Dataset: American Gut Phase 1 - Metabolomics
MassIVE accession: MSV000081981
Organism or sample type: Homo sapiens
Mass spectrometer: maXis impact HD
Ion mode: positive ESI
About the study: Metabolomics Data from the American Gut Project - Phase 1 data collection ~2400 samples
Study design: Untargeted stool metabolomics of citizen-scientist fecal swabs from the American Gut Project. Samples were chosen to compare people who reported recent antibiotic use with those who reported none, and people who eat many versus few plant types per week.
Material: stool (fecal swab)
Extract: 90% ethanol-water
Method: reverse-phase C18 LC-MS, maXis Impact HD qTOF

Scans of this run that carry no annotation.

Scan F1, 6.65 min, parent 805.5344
103.0371 4
114.0959 5
133.0809 5
158.1088 3
167.0723 3
223.1362 3
242.2851 3
263.1974 4
290.2089 4
291.2040 3
309.2615 6
321.2569 4
377.9545 4
383.3227 4
433.2085 3
443.3096 3
483.2011 4
507.1719 4
507.3292 3
555.1624 4
649.4290 5
749.4133 4
776.4716 4
801.5721 9
802.5441 5
803.4481 4
804.0328 3
805.5287 100

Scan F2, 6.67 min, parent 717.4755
89.0597 3
95.0838 2
117.0684 2
146.0919 2
173.1248 2
176.0944 2
184.0746 2
198.9804 2
234.1580 2
237.2151 2
243.1214 3
280.2939 3
308.2743 2
309.2804 2
343.2888 3
355.2792 3
375.0617 2
431.8878 2
463.3113 3
534.3045 2
601.2551 2
620.4355 2
698.1548 2
713.5493 3
714.5374 4
715.4630 4
715.5172 2
717.4782 100

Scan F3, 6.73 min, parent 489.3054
80.0532 4
95.0885 3
133.0873 16
146.0970 5
177.1109 4
227.2004 17
232.1198 4
255.2316 52
256.2320 11
293.1986 4
478.3112 4
482.8604 3
486.2681 5
487.3607 72
489.3022 100

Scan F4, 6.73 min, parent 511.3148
133.0828 7
227.1998 100
228.2010 9
255.2310 62
256.2359 9
509.3019 7
511.3184 90

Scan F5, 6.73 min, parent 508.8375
166.0884 4
177.1122 6
227.2000 100
228.2063 7
255.2328 32
256.2350 12
447.2762 6
507.2916 7

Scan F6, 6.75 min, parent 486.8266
89.0577 12
95.0854 6
109.0949 5
133.0882 7
166.0911 6
211.2056 9
255.2307 100
256.2336 21
373.7042 4
413.2500 10
478.3147 4
485.2699 29

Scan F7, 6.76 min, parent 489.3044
89.0583 8
109.0999 5
144.0769 3
164.1560 2
177.1642 3
188.1020 5
193.9084 3
217.1996 3
227.1999 10
255.2301 55
256.2364 9
258.7211 3
363.1729 3
371.8194 3
433.2914 4
436.2684 3
455.3817 4
467.7968 2
486.2662 8
486.3095 4
486.8368 3
487.2272 3
487.2677 5
487.3302 14
487.3624 30
489.3055 100

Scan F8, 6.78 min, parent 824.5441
255.2326 2
256.2353 2
595.3279 3
820.5914 2
824.5446 100

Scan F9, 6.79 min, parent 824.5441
255.2315 2
256.2364 2
595.3274 2
824.5446 100

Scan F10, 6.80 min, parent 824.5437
255.2313 2
256.2347 2
595.3322 1
820.5938 2
824.5442 100

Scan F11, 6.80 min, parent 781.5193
779.5140 100
781.5195 10

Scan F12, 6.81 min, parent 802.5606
89.0593 9
133.0853 5
177.1120 6
255.2315 100
256.2353 21
802.5676 8

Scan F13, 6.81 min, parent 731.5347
89.0585 5
133.0851 7
255.2318 100
256.2355 17
713.5071 10
731.5360 25

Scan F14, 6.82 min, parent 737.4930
735.4875 100
737.4943 10

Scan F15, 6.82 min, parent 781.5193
779.5146 100
781.5204 12

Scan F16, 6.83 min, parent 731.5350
89.0588 5
133.0846 6
255.2317 100
256.2355 16
713.5076 10
731.5359 28

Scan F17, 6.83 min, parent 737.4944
735.4879 100
737.4935 11

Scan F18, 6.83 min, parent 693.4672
691.4614 100
693.4672 10

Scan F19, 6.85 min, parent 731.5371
133.0851 7
255.2317 100
256.2346 19
713.5038 6
731.5353 17

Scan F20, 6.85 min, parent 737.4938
735.4872 100
737.4929 10

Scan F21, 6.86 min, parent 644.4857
89.0584 4
133.0859 5
255.2316 100
256.2350 18
625.4533 11
642.4794 40

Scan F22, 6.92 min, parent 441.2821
89.0567 1
99.0445 2
133.0878 2
175.1138 1
187.0582 1
227.2035 2
228.2063 1
255.2279 1
395.3251 1
401.2930 1
423.3577 1
436.8281 1
439.3016 2
441.2837 100

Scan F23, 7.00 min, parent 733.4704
95.0842 1
117.0947 2
121.1009 1
131.0884 1
166.0917 2
167.0826 1
169.0208 1
171.1368 5
172.1354 2
184.0751 2
193.0390 1
235.0994 1
249.0064 1
433.1183 1
548.7993 1
589.3508 2
590.3475 2
607.0568 1
671.4003 1
719.5770 1
727.6531 1
729.5175 1
730.4224 1
730.5381 1
731.3922 1
731.4704 2
731.5386 2
733.4719 100

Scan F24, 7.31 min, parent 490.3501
89.0578 9
97.1003 6
99.1142 5
114.0695 7
129.0574 6
133.0845 10
151.1283 5
179.1868 6
184.9529 7
201.1631 4
221.1345 5
237.2193 6
255.2391 12
283.2609 100
284.2663 32
285.2735 9
289.1606 5
309.6928 6
327.2922 6
373.2102 5
378.2086 5
407.2152 7
453.0737 6
483.6756 5
487.3788 6
488.2406 4
488.2972 22
490.3546 8

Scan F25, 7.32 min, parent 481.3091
87.0419 4
89.0591 13
102.0689 4
124.0771 4
133.0836 16
177.1118 9
210.1136 4
239.2389 4
283.2628 83
284.2666 16
481.3081 100

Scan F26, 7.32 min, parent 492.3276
83.0835 6
89.0590 7
95.0845 4
98.9810 4
110.0737 5
133.0882 12
134.0872 5
173.0792 5
235.2966 4
239.2344 5
241.1708 5
283.2638 100
284.2654 32
299.2458 5
366.2739 5
373.7026 5
419.2225 6

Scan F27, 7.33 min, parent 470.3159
81.0713 14
81.9901 11
83.0901 6
89.0589 10
97.0985 9
113.1344 9
122.0582 8
123.1153 6
127.1111 7
212.9546 7
221.1364 6
239.2419 6
242.2815 11
283.2636 100
284.2645 33
285.2462 5
289.1570 8
299.2589 7
327.2825 6
351.2230 6
361.7760 17
368.7080 10
429.2448 9
431.2421 7
442.2405 6
463.2571 6
468.2520 6
470.3188 10

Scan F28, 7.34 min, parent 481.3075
86.9900 2
87.0436 2
89.0591 6
133.0842 7
177.1079 5
239.2438 2
283.2614 35
284.2646 7
478.8327 2
479.3290 2
481.3057 100

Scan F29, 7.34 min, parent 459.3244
80.0550 4
81.0687 10
89.0566 7
95.0815 4
133.0847 33
135.0909 5
155.0997 9
177.1128 7
179.1230 4
221.1353 4
239.2410 5
283.2640 100
284.2684 14

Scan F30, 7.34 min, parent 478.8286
81.0686 4
87.0471 4
89.0590 7
111.0722 7
127.1083 4
133.0809 11
155.0959 7
157.1190 7
177.1113 5
239.2363 16
267.1687 6
283.2630 100
284.2421 7
284.2682 22

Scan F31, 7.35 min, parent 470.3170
83.0846 5
89.0576 5
95.0830 5
101.0951 6
102.0704 5
107.0822 5
131.0663 6
166.0904 11
176.0948 8
188.1024 8
206.1126 7
206.9208 6
210.1188 5
212.2408 5
239.2379 18
240.2428 6
281.9628 5
283.2615 100
284.2659 29
285.2835 6
295.2738 5
397.2534 6
441.2600 5
454.4079 5
467.2970 7
467.4503 6
468.3561 6
470.3164 10

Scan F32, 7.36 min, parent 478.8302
79.0939 17
83.0474 19
89.0212 21
89.0618 32
98.9848 25
123.1123 13
133.0840 19
146.0928 14
166.1025 23
221.1328 13
240.2443 14
255.2312 33
256.2371 16
260.9197 16
283.2314 14
283.2650 100
284.2716 28
284.9376 14
302.2103 18
332.0934 19
349.7541 16
356.2939 22
420.2315 15
441.3252 14
441.3867 18
462.2777 18
463.2496 20
471.2902 13

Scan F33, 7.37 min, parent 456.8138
83.0854 40
87.0403 12
111.1143 16
121.0101 20
177.1120 16
191.1239 26
204.1319 13
281.2732 14
283.2593 100
283.9676 18
284.2529 13
284.2706 15
286.3109 13
319.1885 19
329.1942 35
337.2385 13
341.2056 12
365.1991 17
439.7437 18
443.2286 11
447.2582 20
454.3401 16
454.4250 16

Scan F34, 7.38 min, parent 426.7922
95.0826 16
133.0876 16
167.0563 16
177.1134 9
187.7913 27
195.9658 23
239.2393 20
247.2427 13
283.2659 100
285.2650 17
311.2923 17
313.2001 11
322.3110 13
354.2784 16
425.2418 17

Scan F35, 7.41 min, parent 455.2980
109.1028 4
180.9456 3
242.2907 3
283.2637 8
290.9979 2
291.1229 3
324.1082 5
330.3688 3
394.0047 6
411.9670 4
452.2708 4
453.3430 2
453.3876 3
453.4220 4
455.2970 100

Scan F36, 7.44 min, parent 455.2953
99.0780 7
244.0373 7
288.0613 7
310.2791 5
319.2534 4
395.7289 7
411.2735 5
434.3477 4
449.1700 5
453.3360 4
455.2998 100

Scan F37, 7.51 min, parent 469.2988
89.0604 65
126.0192 67
175.1549 83
187.0651 100
189.0657 73
197.1700 60
215.1683 42
219.1286 77
269.9469 40
323.2751 52
324.2488 75
347.2292 54
367.7029 46
403.8157 42
411.3059 46
426.2874 44
428.9186 52
466.5414 35
467.5422 50

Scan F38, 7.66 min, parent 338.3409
81.0693 51
83.0842 19
85.0614 18
85.0995 28
95.0818 26
97.0970 43
99.0474 36
111.1177 61
113.1249 28
121.0994 36
149.1293 27
150.1332 17
151.1572 36
173.0428 38
179.1398 18
200.2090 29
219.1178 17
219.2171 23
225.8815 21
226.2556 16
231.2014 35
236.2385 28
255.8719 17
303.2945 20
321.3098 100
322.3210 17

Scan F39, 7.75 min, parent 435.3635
80.9695 6
98.9839 100
117.0452 7
228.9993 7
267.1736 17
283.2719 13
329.8135 4
377.3000 5
378.2584 4
433.2980 9
435.3623 6

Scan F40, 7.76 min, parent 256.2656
89.0591 12
236.8199 5
256.2629 100

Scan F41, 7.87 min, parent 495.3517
89.0583 18
95.0835 5
102.0692 6
133.0840 28
177.1113 18
199.1268 4
221.1355 8
311.2933 100
312.2961 17
313.3007 6

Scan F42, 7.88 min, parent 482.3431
87.0409 5
109.1027 5
115.1165 8
119.0859 7
137.0574 5
177.1231 7
233.8660 5
235.0720 6
256.2743 8
311.2961 100
312.2986 8
313.3024 11
329.1500 7
360.1670 6
365.2721 5
463.2459 4
464.3866 4
479.5143 4
480.2999 10
482.3478 5

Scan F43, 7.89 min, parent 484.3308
83.0849 6
89.0617 9
117.0894 4
127.1433 4
153.1687 5
166.0917 7
177.1170 4
210.1298 5
243.1489 4
249.2148 5
268.2679 5
311.2924 100
312.2967 30
313.2065 7
313.2789 6
321.2398 4
340.2043 7
341.3030 4
377.2197 5
481.3409 8
482.3302 4

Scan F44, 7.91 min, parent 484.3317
85.0998 5
87.0414 8
89.0623 10
97.0956 5
109.1006 8
123.1156 6
133.0853 12
139.1520 11
177.1104 10
188.1007 4
199.1130 6
201.1629 5
265.1649 4
267.2678 15
270.9499 7
272.2374 4
293.2066 7
303.2286 4
311.2939 100
312.2970 33
314.2826 7
391.1953 4
429.2759 4
481.3312 8

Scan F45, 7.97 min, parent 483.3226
87.0442 48
105.0678 60
121.0963 60
177.0876 43
177.1156 53
201.1146 80
255.2352 55
313.2743 43
329.1449 58
359.2004 55
363.2001 53
480.2002 55
480.5586 100
481.2621 75
481.3562 43
481.3967 55
481.7999 55

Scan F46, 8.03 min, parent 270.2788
84.0842 12
85.1007 5
102.0861 6
109.0968 7
205.1637 7
210.1926 7
210.2212 6
213.1312 9
252.2386 5
270.2756 100

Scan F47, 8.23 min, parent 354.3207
75.0258 17
78.0007 7
81.0681 9
86.0471 5
89.0429 8
97.0998 13
99.0598 19
121.0699 9
127.0925 5
131.0863 8
147.0808 9
165.0946 8
175.1470 6
225.0882 5
243.9674 8
251.2758 7
272.8829 5
287.2401 8
295.2809 16
307.1880 6
311.8432 5
312.7795 5
313.2917 38
331.2534 5
331.3013 100
331.9117 9
332.3034 19
333.3128 6

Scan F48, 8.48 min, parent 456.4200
81.0665 68
97.0689 87
119.0519 42
196.1266 58
216.1020 100
246.8259 55
347.1808 87
365.7148 63
409.4236 55
412.2403 50

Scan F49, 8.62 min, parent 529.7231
87.0412 10
99.0787 4
99.1149 5
108.0835 9
115.0726 12
117.0903 100
118.0958 11
133.0817 5
137.1089 11
146.1023 6
146.1200 5
161.1320 7
167.1825 4
175.1315 53
180.9896 4
199.1611 6
204.1579 6
207.2128 6
211.0844 4
233.1726 17
283.2664 21
290.9486 5
293.2244 4
469.1971 4
489.0520 4
506.9445 4
527.3986 12
527.4459 4

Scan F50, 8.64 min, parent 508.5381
177.1087 3
187.1351 4
219.2177 2
233.1511 3
256.2625 14
258.2000 4
285.2924 2
300.2805 2
311.2958 3
319.1467 2
369.3889 2
371.3066 5
377.8256 2
479.9522 2
488.4409 2
489.0742 4
489.4635 2
506.5409 3
508.5434 100

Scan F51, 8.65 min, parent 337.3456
81.0691 16
83.0862 23
86.0596 19
100.0782 20
109.0980 18
125.0946 14
125.1271 17
153.1244 11
195.1631 20
226.2312 24
255.8671 12
267.2686 19
268.2611 11
302.2195 13
303.2988 14
309.0897 22
321.2459 11
321.3174 17
335.2588 12
337.3430 100
